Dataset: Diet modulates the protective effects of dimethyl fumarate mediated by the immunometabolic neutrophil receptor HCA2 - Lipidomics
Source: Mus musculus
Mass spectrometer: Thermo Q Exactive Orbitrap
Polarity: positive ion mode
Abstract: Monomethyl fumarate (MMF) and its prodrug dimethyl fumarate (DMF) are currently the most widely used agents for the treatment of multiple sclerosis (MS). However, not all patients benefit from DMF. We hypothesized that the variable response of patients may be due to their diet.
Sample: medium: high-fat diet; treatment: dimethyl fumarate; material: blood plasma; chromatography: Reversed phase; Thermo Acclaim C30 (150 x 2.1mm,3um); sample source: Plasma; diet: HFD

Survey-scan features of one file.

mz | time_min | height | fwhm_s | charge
2070.9852 | 11.71 | 5.0e5 | 13 | -
836.7006 | 11.77 | 6.9e6 | 20 | 1
1264.4021 | 11.77 | 4.1e6 | 16 | 2
1599.2135 | 11.77 | 3.6e6 | 20 | 1
1670.7081 | 11.77 | 2.8e6 | 13 | 1
836.5096 | 11.77 | 2.7e6 | 16 | 1
1682.2122 | 11.77 | 2.3e6 | 13 | 2
1738.1934 | 11.77 | 2.2e6 | 16 | 1
1610.2175 | 11.77 | 2.1e6 | 20 | 1
859.0982 | 11.77 | 2.0e6 | 16 | -
982.6876 | 11.77 | 1.9e6 | 13 | -
1717.2046 | 11.77 | 1.8e6 | 16 | -
2089.0081 | 11.77 | 1.6e6 | 13 | -
836.4863 | 11.77 | 1.6e6 | 13 | -
848.1056 | 11.77 | 1.5e6 | 13 | -
847.0972 | 11.77 | 1.2e6 | 19 | -
1608.2226 | 11.77 | 1.1e6 | 20 | -
1717.7028 | 11.77 | 9.3e5 | 13 | -
1635.1537 | 11.77 | 9.1e5 | 20 | -
1685.2178 | 11.77 | 8.5e5 | 19 | -
836.4634 | 11.77 | 8.3e5 | 16 | -
1245.4087 | 11.77 | 7.4e5 | 16 | -
1586.2107 | 11.77 | 7.4e5 | 19 | -
807.5743 | 11.77 | 6.1e5 | 74 | -
1316.8751 | 11.77 | 5.0e5 | 26 | -
1252.9034 | 11.83 | 4.7e6 | 16 | 2
1613.1671 | 11.83 | 2.5e6 | 10 | -
1239.3934 | 11.83 | 1.7e6 | 20 | 2
1298.3995 | 11.83 | 1.6e6 | 13 | 2
1588.1608 | 11.83 | 1.5e6 | 19 | 1
842.6018 | 11.83 | 1.5e6 | 28 | 1
798.5416 | 11.83 | 1.4e6 | 15 | 1
1704.7005 | 11.83 | 1.3e6 | 16 | 2
1653.1913 | 11.83 | 1.2e6 | 16 | 1
1687.1742 | 11.83 | 8.6e5 | 35 | 1
1332.3914 | 11.83 | 7.8e5 | 16 | 1
1692.1919 | 11.83 | 7.8e5 | 22 | 2
1728.1900 | 11.83 | 7.6e5 | 13 | -
1294.3816 | 11.83 | 7.4e5 | 19 | -
1641.1810 | 11.83 | 6.9e5 | 10 | -
1274.3904 | 11.83 | 5.8e5 | 19 | -
1233.9016 | 11.83 | 5.6e5 | 19 | -
1062.5619 | 11.83 | 5.4e5 | 28 | 1
902.5858 | 11.88 | 9.0e6 | 24 | 1
927.5892 | 11.88 | 7.2e6 | 26 | 1
797.6547 | 11.88 | 6.7e6 | 13 | 1
790.6112 | 11.88 | 4.3e6 | 20 | 1
850.5703 | 11.88 | 1.7e6 | 15 | 1
994.5730 | 11.88 | 1.6e6 | 28 | -
1630.2135 | 11.88 | 1.3e6 | 23 | 1
943.5749 | 11.88 | 1.2e6 | 26 | 1
635.5398 | 11.88 | 9.9e5 | 23 | -
819.6398 | 11.88 | 9.2e5 | 15 | -
940.6013 | 11.88 | 8.5e5 | 22 | -
916.5564 | 11.88 | 7.2e5 | 22 | 1
1008.7046 | 11.88 | 5.8e5 | 9 | -
613.5561 | 11.93 | 1.7e6 | 13 | -
1604.1972 | 11.93 | 1.7e6 | 11 | 1
1578.1793 | 11.93 | 1.2e6 | 12 | 1
1532.2020 | 11.93 | 1.1e6 | 11 | 1
1554.1825 | 11.93 | 1.0e6 | 24 | 1
970.5744 | 11.93 | 1.0e6 | 20 | 1
919.5768 | 11.93 | 9.1e5 | 20 | 1
1219.3982 | 11.93 | 7.9e5 | 14 | 1
1219.9002 | 11.93 | 5.5e5 | 13 | 2
1231.9015 | 11.93 | 5.1e5 | 12 | -
720.6569 | 11.93 | 4.2e5 | 13 | -
742.5737 | 11.98 | 9.6e6 | 20 | 1
816.5887 | 11.98 | 4.7e6 | 17 | 1
764.6173 | 11.98 | 6.5e5 | 13 | -
804.5517 | 11.98 | 5.4e5 | 69 | -
1207.8964 | 11.98 | 4.7e5 | 13 | -
709.5162 | 11.98 | 4.3e5 | 21 | -
914.6619 | 11.98 | 3.7e5 | 11 | -
1194.3892 | 11.98 | 3.2e5 | 13 | -
802.0980 | 11.98 | 3.1e5 | 16 | -
871.6672 | 11.98 | 2.9e5 | 21 | -
848.6526 | 12.02 | 1.9e6 | 29 | -
900.5719 | 12.02 | 8.4e5 | 30 | 1
872.6536 | 12.02 | 8.1e5 | 16 | 1
886.6296 | 12.02 | 6.9e5 | 18 | 1
1038.5596 | 12.02 | 5.1e5 | 16 | 1
1486.9217 | 12.02 | 4.7e5 | 13 | -
747.5400 | 12.02 | 4.0e5 | 18 | -
829.6072 | 12.02 | 3.5e5 | 13 | -
1492.2050 | 12.02 | 3.5e5 | 11 | 1
1213.9019 | 12.02 | 3.1e5 | 11 | -
856.5819 | 12.02 | 2.7e5 | 51 | -
664.5653 | 12.02 | 2.7e5 | 11 | -
864.6442 | 12.06 | 4.5e6 | 36 | 1
914.5867 | 12.06 | 3.0e6 | 18 | 1
754.5749 | 12.06 | 1.2e6 | 13 | 1
746.6777 | 12.06 | 9.7e5 | 18 | 1
771.6393 | 12.06 | 9.6e5 | 15 | -
1468.8907 | 12.06 | 9.5e5 | 16 | 1
904.5573 | 12.06 | 6.8e5 | 18 | 1
1490.8723 | 12.06 | 6.3e5 | 13 | -
982.5745 | 12.06 | 5.2e5 | 18 | 1
1592.1921 | 12.06 | 5.0e5 | 13 | 1
1514.1898 | 12.06 | 4.1e5 | 11 | 1
